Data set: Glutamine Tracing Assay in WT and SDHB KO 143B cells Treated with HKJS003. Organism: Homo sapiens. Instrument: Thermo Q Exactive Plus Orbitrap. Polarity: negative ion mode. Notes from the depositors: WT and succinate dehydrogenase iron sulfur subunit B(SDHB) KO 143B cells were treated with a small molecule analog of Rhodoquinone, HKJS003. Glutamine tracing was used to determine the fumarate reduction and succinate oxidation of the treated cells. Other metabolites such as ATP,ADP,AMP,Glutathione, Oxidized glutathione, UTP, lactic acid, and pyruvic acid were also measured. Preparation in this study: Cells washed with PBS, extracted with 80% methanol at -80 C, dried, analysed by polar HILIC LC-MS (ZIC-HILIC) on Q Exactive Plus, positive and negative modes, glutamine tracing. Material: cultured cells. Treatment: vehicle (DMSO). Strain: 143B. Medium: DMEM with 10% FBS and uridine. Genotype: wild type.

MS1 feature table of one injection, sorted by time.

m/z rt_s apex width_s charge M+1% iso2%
134.043 344 9.8e4 6 - - -
180.989 344 8.8e4 19 - - -
245.116 344 7.9e4 13 - - -
208.028 345 1.8e5 14 - - -
145.086 345 1.0e5 29 - - -
305.083 346 1.0e5 13 - - -
240.100 347 1.3e5 16 - - -
238.085 347 1.3e5 19 - - -
182.964 347 8.2e4 11 - - -
235.083 347 7.4e4 4 - - -
299.069 347 7.4e4 10 - - -
232.120 347 6.8e4 4 - - -
89.013 348 4.1e5 19 - - -
119.043 348 1.4e5 24 - - -
199.098 348 1.3e5 146 - - -
136.014 348 1.2e5 9 - - -
116.079 348 1.0e5 6 - - -
221.068 348 9.1e4 6 - - -
139.061 348 9.1e4 10 - - -
245.079 348 7.1e4 16 - - -
150.039 350 2.1e5 14 - - -
194.905 350 2.1e5 129 - - -
116.071 350 1.7e5 17 - - -
73.016 350 1.4e5 9 - - -
319.077 351 2.1e5 14 1 9 9
127.039 351 9.8e4 27 - - -
322.009 351 2.6e5 12 1 8 9
188.036 353 1.4e5 16 - - -
225.064 353 3.3e5 15 1 8 -
374.116 353 8.7e4 11 - - -
155.036 354 4.0e5 45 - - -
106.036 354 2.6e5 6 - - -
187.073 354 2.2e5 20 - - -
215.093 354 2.2e5 40 - - -
253.085 354 2.2e5 10 - - -
230.068 354 2.1e5 9 - - -
187.081 354 1.9e5 45 - - -
207.088 354 1.9e5 11 - - -
149.082 354 1.9e5 37 - - -
244.084 354 1.8e5 11 - - -
121.059 354 1.8e5 20 - - -
139.014 354 1.7e5 11 - - -
220.084 354 1.7e5 12 - - -
215.068 354 1.6e5 14 - - -
121.003 354 1.5e5 57 - - -
170.072 354 1.4e5 39 - - -
92.013 354 1.4e5 10 - - -
216.052 354 1.3e5 11 - - -
190.081 354 1.3e5 6 - - -
234.100 354 1.2e5 11 - - -
176.065 354 1.2e5 24 - - -
231.100 354 1.2e5 9 - - -
152.082 354 1.1e5 13 - - -
273.111 354 1.1e5 7 - - -
199.081 354 1.1e5 14 - - -
165.066 354 1.0e5 6 - - -
241.121 354 1.0e5 4 - - -
200.173 354 9.5e4 9 - - -
256.121 354 9.2e4 6 - - -
233.104 354 8.9e4 7 - - -
221.068 354 8.5e4 10 - - -
232.120 354 8.4e4 4 - - -
99.008 354 8.1e4 10 - - -
256.095 354 8.1e4 4 - - -
262.095 354 7.8e4 4 - - -
116.049 354 7.7e4 9 - - -
221.104 354 7.7e4 6 - - -
265.057 354 8.2e4 14 - - -
219.088 355 1.9e5 9 - - -
167.057 355 1.8e5 129 - - -
233.021 355 1.8e5 15 - - -
176.002 355 1.6e5 13 - - -
131.060 355 1.1e5 20 - - -
149.071 355 1.1e5 13 - - -
188.082 355 1.1e5 11 - - -
186.041 355 1.1e5 29 - - -
163.050 355 9.9e4 10 - - -
148.070 355 9.4e4 11 - - -
208.062 355 8.0e4 6 - - -
112.014 355 8.0e4 9 - - -
239.060 355 7.7e4 9 - - -
199.133 357 1.2e5 76 - - -
136.942 357 9.0e4 12 - - -
231.023 358 1.6e5 15 - - -
124.990 358 1.4e5 13 - - -
128.071 358 8.6e4 27 - - -
147.042 360 1.2e5 12 - - -
84.044 360 1.0e5 14 - - -
116.034 361 3.9e5 19 - - -
189.040 361 3.2e5 22 - - -
130.050 361 8.3e4 16 - - -
203.067 363 1.0e5 16 - - -
172.991 363 9.7e4 10 - - -
129.018 363 9.2e4 10 - - -
168.077 363 7.8e4 12 - - -
153.091 363 7.7e4 10 - - -
102.018 363 7.0e4 10 - - -
93.045 364 3.0e5 20 - - -
122.967 364 9.5e4 20 - - -
163.050 364 8.3e4 22 - - -
309.122 364 7.2e4 4 - - -
151.070 367 8.8e4 9 - - -
125.071 367 8.5e4 32 - - -
110.939 367 7.3e4 6 - - -
117.020 368 4.1e5 6 - - -
106.043 368 1.3e5 6 - - -
178.073 368 1.2e5 52 - - -
99.008 368 1.1e5 62 - - -
242.078 369 2.0e5 13 1 5 -
133.065 370 9.5e4 23 - - -
168.049 370 7.0e4 10 - - -
156.041 371 8.6e4 14 - - -
281.116 373 1.1e5 29 - - -
129.018 373 7.9e4 9 - - -
117.020 374 4.4e5 6 - - -
106.043 374 1.3e5 7 - - -
215.068 374 1.2e5 22 - - -
182.963 374 1.1e5 17 - - -
163.070 374 9.1e4 7 - - -
211.134 374 8.3e4 12 - - -
271.132 374 7.8e4 7 - - -
207.052 374 7.0e4 9 - - -
106.044 376 1.6e5 10 - - -
145.086 376 1.2e5 39 - - -
182.056 376 1.2e5 30 - - -
92.013 376 1.1e5 22 - - -
194.056 376 9.7e4 6 - - -
160.087 376 9.2e4 7 - - -
139.062 376 8.3e4 17 - - -
188.046 376 7.3e4 9 - - -
116.927 377 3.7e5 119 - - -
180.033 377 1.5e5 14 - - -
131.060 377 1.4e5 24 - - -
235.073 377 1.2e5 26 - - -
189.089 377 1.2e5 26 - - -
148.070 377 1.2e5 16 - - -
129.030 377 1.1e5 22 - - -
173.118 377 1.1e5 35 - - -
149.071 377 1.0e5 17 - - -
257.080 377 1.0e5 9 - - -
73.016 377 9.1e4 22 - - -
130.050 377 8.8e4 13 - - -
219.007 377 8.0e4 6 - - -
153.091 377 7.1e4 10 - - -
180.957 377 6.9e4 12 - - -
243.062 378 4.8e5 14 1 9 -
146.024 378 1.6e5 105 - - -
74.992 378 1.1e5 52 - - -
194.939 378 1.0e5 33 - - -
228.932 380 9.4e4 37 - - -
170.072 381 9.9e4 9 - - -
136.039 381 9.1e4 58 - - -
215.105 381 8.2e4 7 - - -
87.019 381 7.8e4 6 - - -
116.042 381 7.6e4 13 - - -
162.959 383 2.1e5 40 - - -
96.976 383 1.4e5 125 - - -
159.102 383 1.1e5 20 - - -
123.067 383 1.0e5 26 - - -
127.039 383 9.6e4 22 - - -
117.020 384 4.4e5 16 - - -
141.030 384 2.1e5 40 - - -
147.055 384 1.8e5 42 - - -
106.036 384 1.5e5 16 - - -
119.035 384 1.4e5 27 - - -
112.003 384 1.3e5 57 - - -
188.082 384 1.1e5 26 - - -
93.028 384 1.1e5 16 - - -
186.042 384 1.0e5 6 - - -
123.038 384 9.4e4 6 - - -
216.052 384 9.0e4 7 - - -
181.051 384 9.0e4 10 - - -
156.031 384 8.4e4 10 - - -
140.034 384 8.1e4 43 - - -
245.079 384 7.5e4 9 - - -
109.003 386 1.7e5 22 - - -
100.998 386 1.5e5 14 - - -
80.010 386 1.1e5 50 - - -
85.003 386 1.0e5 6 - - -
194.057 386 9.4e4 9 - - -
163.070 386 8.6e4 10 - - -
78.958 386 8.5e4 10 - - -
174.030 386 8.3e4 7 - - -
73.016 386 8.3e4 7 - - -
206.046 386 8.1e4 23 - - -
149.071 386 7.8e4 7 - - -
101.034 386 7.3e4 13 - - -
152.029 389 1.3e5 14 - - -
90.970 389 1.2e5 56 - - -
129.018 389 9.8e4 17 - - -
236.871 389 9.4e4 4 - - -
258.921 389 8.7e4 53 - - -
145.059 389 7.8e4 6 - - -
215.105 389 7.7e4 6 - - -
136.942 389 7.6e4 23 - - -
235.953 390 1.2e5 7 - - -
152.082 390 1.0e5 13 - - -
97.028 390 9.1e4 33 - - -
153.091 390 7.7e4 13 - - -
255.133 391 1.9e5 13 - - -
152.995 391 1.5e5 16 - - -
173.957 393 9.1e4 45 - - -
78.958 393 7.8e4 9 - - -
240.871 394 1.3e5 53 - - -
211.134 394 7.4e4 26 - - -
237.871 396 9.7e4 24 - - -
180.989 396 9.4e4 29 - - -
100.984 397 1.9e5 151 - - -
99.044 397 1.1e5 33 - - -
238.870 397 8.7e4 49 - - -
182.963 397 7.7e4 13 - - -
111.044 399 1.0e5 20 - - -
173.117 399 7.9e4 11 - - -
117.020 400 4.6e5 9 - - -
255.100 400 2.9e5 6 - - -
201.089 400 2.3e5 7 - - -
240.089 400 2.1e5 9 - - -
144.019 400 1.8e5 9 - - -
246.100 400 1.6e5 4 - - -
176.065 400 1.6e5 13 - - -
178.073 400 1.5e5 6 - - -
124.039 400 1.4e5 95 - - -
119.035 400 1.4e5 9 - - -
240.100 400 1.3e5 3 - - -
226.085 400 1.3e5 7 - - -
214.109 400 1.2e5 9 - - -
268.096 400 1.2e5 4 - - -
121.003 400 1.1e5 13 - - -
167.045 400 1.1e5 62 - - -
296.127 400 1.1e5 4 - - -
282.085 400 1.1e5 12 - - -
170.072 400 1.0e5 9 - - -
175.025 400 1.0e5 9 - - -
235.074 400 9.8e4 7 - - -
156.030 400 9.7e4 6 - - -
285.111 400 9.2e4 4 - - -
221.104 400 8.7e4 4 - - -
260.116 400 8.2e4 4 - - -
228.053 400 7.6e4 4 - - -
107.060 400 7.5e4 7 - - -
226.092 400 7.4e4 4 - - -
272.116 400 7.2e4 4 - - -
142.086 400 7.0e4 19 - - -
100.998 401 2.9e5 6 - - -
109.003 401 1.6e5 14 - - -
160.070 401 1.6e5 13 - - -
93.045 401 1.3e5 17 - - -
129.030 401 1.3e5 21 - - -
153.066 401 1.3e5 73 - - -
164.057 401 1.1e5 16 - - -
163.050 401 1.1e5 10 - - -
188.082 401 1.0e5 7 - - -
140.034 401 9.6e4 16 - - -
92.013 401 9.6e4 7 - - -
165.066 401 8.7e4 11 - - -
85.003 401 8.7e4 6 - - -
186.041 401 8.6e4 7 - - -
149.071 401 8.3e4 9 - - -
199.081 401 8.2e4 6 - - -
148.070 401 8.1e4 7 - - -
174.030 401 7.8e4 10 - - -
245.079 401 7.2e4 6 - - -
111.008 403 7.9e4 6 - - -
95.979 404 2.1e5 165 - - -
169.086 404 1.1e5 86 - - -
151.039 404 8.1e4 9 - - -
147.030 407 4.2e5 11 - - -
143.035 407 3.5e5 10 - - -
226.073 407 2.8e5 5 - - -
182.046 407 2.7e5 6 - - -
185.046 407 2.6e5 50 - - -
118.004 407 2.5e5 4 - - -
223.074 407 2.5e5 5 - - -
123.030 407 2.3e5 6 - - -
172.051 407 2.3e5 11 - - -
84.019 407 2.2e5 49 - - -
212.057 407 2.1e5 36 - - -
190.062 407 2.0e5 14 - - -
126.019 407 2.0e5 36 - - -
207.088 407 1.8e5 4 - - -
180.041 407 1.6e5 34 - - -
259.095 407 1.3e5 10 - - -
195.067 407 1.3e5 6 - - -
137.071 407 1.3e5 23 - - -
112.003 407 1.3e5 39 - - -
215.068 407 1.2e5 13 - - -
134.054 407 1.2e5 20 - - -
216.052 407 1.1e5 14 - - -
229.073 407 1.1e5 5 - - -
163.050 407 1.1e5 11 - - -
125.071 407 1.1e5 11 - - -
152.082 407 1.0e5 10 - - -
228.100 407 9.5e4 4 - - -
112.014 407 9.5e4 10 - - -
133.065 407 9.3e4 10 - - -
308.127 407 9.3e4 11 - - -
221.068 407 9.2e4 6 - - -
252.090 407 8.3e4 17 - - -
256.095 407 7.9e4 4 - - -
135.011 407 7.4e4 7 - - -
269.080 407 7.0e4 13 - - -
115.052 409 3.9e5 14 - - -
168.077 409 2.1e5 26 - - -
105.018 409 1.2e5 7 - - -
163.039 410 2.2e5 19 - - -
170.996 410 2.1e5 30 - - -
586.180 410 2.1e5 11 - - -
118.062 410 2.0e5 14 - - -
248.054 410 1.9e5 20 - - -
187.108 410 1.4e5 9 - - -
137.986 410 1.2e5 30 - - -
111.044 410 1.0e5 34 - - -
405.105 410 3.4e5 17 1 24 -
399.097 410 2.9e5 11 1 22 7
391.155 410 2.7e5 16 - - -
146.965 411 4.3e5 36 - - -
119.049 411 1.5e5 13 - - -
181.063 411 1.1e5 10 - - -
97.028 411 7.2e4 11 - - -
564.184 412 8.3e4 11 1 40 14
587.184 412 7.0e4 11 1 18 -
117.019 413 3.5e5 6 - - -
212.023 413 2.0e5 13 - - -
150.055 413 1.6e5 14 - - -
231.089 413 1.3e5 4 - - -
121.003 413 1.2e5 6 - - -
182.964 413 9.0e4 9 - - -
279.100 413 8.1e4 21 - - -
111.008 413 8.0e4 9 - - -
406.903 413 7.5e4 20 - - -
220.047 413 7.2e4 6 - - -
122.054 413 6.8e4 6 - - -
355.033 413 9.8e4 13 - - -
594.212 413 7.1e4 16 1 32 -
218.022 414 1.3e5 19 - - -
421.079 414 9.6e4 16 - - -
168.041 414 9.0e4 7 - - -
183.138 416 6.8e4 9 - - -
242.041 417 2.5e5 24 1 5 -
140.071 417 1.1e5 40 - - -
169.123 417 1.1e5 6 - - -
283.069 417 9.5e4 13 - - -
159.102 417 9.1e4 24 - - -
208.934 417 8.3e4 10 - - -
145.086 419 9.8e4 17 - - -
103.998 419 8.7e4 11 - - -
308.013 420 1.0e5 11 - - -
211.134 420 9.8e4 9 - - -
199.062 422 3.1e5 36 - - -
154.946 422 2.8e5 79 - - -
203.057 422 2.4e5 36 - - -
218.068 422 2.1e5 12 - - -
178.073 422 1.4e5 17 - - -
197.058 422 1.4e5 19 - - -
215.068 422 1.3e5 23 - - -
217.084 422 1.2e5 13 - - -
99.044 422 1.2e5 33 - - -
126.055 422 1.2e5 82 - - -
155.070 422 1.2e5 102 - - -
167.045 422 1.0e5 13 - - -
139.061 422 9.2e4 10 - - -
180.989 422 7.8e4 24 - - -
228.053 422 7.3e4 4 - - -
166.061 423 4.7e5 103 - - -
188.057 423 4.6e5 37 - - -
115.014 423 4.2e5 7 - - -
76.003 423 4.1e5 7 - - -
132.019 423 4.1e5 10 - - -
113.035 423 4.0e5 42 - - -
178.061 423 3.6e5 105 - - -
204.089 423 3.4e5 37 - - -
104.024 423 3.3e5 6 - - -
169.051 423 3.3e5 33 - - -
118.004 423 2.2e5 23 - - -
144.019 423 2.2e5 12 - - -
84.019 423 2.1e5 7 - - -
149.035 423 2.1e5 36 - - -
217.073 423 2.0e5 46 - - -
190.062 423 2.0e5 12 - - -
94.040 423 2.0e5 9 - - -
146.046 423 2.0e5 40 - - -
180.077 423 2.0e5 45 - - -
207.088 423 1.7e5 23 - - -
139.014 423 1.7e5 12 - - -
100.998 423 1.7e5 7 - - -
215.057 423 1.7e5 33 - - -
84.027 423 1.6e5 33 - - -
187.073 423 1.6e5 35 - - -
137.071 423 1.6e5 10 - - -
174.041 423 1.5e5 10 - - -
220.084 423 1.5e5 6 - - -
72.992 423 1.5e5 40 - - -
206.068 423 1.4e5 12 - - -
194.057 423 1.4e5 26 - - -
160.070 423 1.4e5 12 - - -
182.056 423 1.3e5 30 - - -
93.045 423 1.3e5 16 - - -
141.020 423 1.3e5 9 - - -
186.041 423 1.2e5 10 - - -
129.030 423 1.2e5 42 - - -
